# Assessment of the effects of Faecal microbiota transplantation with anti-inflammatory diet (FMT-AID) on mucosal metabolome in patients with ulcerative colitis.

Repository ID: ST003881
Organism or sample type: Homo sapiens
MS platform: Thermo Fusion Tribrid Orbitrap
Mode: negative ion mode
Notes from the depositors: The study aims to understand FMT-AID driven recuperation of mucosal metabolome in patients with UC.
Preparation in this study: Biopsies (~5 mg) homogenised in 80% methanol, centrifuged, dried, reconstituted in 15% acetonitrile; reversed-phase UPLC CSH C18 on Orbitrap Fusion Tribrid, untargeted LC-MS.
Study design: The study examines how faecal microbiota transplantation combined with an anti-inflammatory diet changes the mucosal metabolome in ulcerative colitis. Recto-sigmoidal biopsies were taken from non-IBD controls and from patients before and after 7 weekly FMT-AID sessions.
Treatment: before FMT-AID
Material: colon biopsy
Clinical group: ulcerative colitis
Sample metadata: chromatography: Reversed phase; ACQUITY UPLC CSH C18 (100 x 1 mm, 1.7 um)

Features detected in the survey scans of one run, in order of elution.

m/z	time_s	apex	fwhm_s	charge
393.062	119	1.5e4	9	-
427.011	119	1.4e4	18	-
234.060	119	1.2e4	9	-
128.022	119	1.2e4	9	-
228.961	119	1.1e4	11	-
172.042	119	1.1e4	9	-
128.195	119	1.1e4	9	-
311.086	119	1.1e4	7	-
260.026	119	9.9e3	7	-
245.947	121	3.7e4	28	-
137.035	121	1.9e4	28	-
312.927	121	1.4e4	25	-
78.919	121	1.0e4	16	-
309.955	121	9.3e3	7	-
112.040	121	7.8e3	23	-
244.046	123	1.3e5	23	1
145.014	123	6.9e4	53	-
308.054	123	5.8e4	11	-
216.985	123	4.5e4	11	-
213.002	123	4.3e4	28	-
264.010	123	3.3e4	28	-
155.010	123	2.4e4	35	-
325.981	123	2.1e4	28	-
89.015	123	1.3e4	19	-
296.999	123	1.1e4	98	-
259.007	125	7.9e4	25	1
274.972	125	4.3e4	21	-
266.028	125	3.6e4	23	-
204.942	125	3.6e4	28	-
280.989	125	3.4e4	21	-
357.924	125	3.3e4	21	-
126.905	125	1.3e4	35	-
267.025	125	1.3e4	16	-
342.959	125	1.1e4	16	-
269.024	125	1.1e4	16	-
275.998	125	8.8e3	19	-
269.941	125	7.1e3	11	-
242.007	127	1.1e5	11	-
237.995	127	3.2e4	12	-
238.913	127	1.6e4	23	-
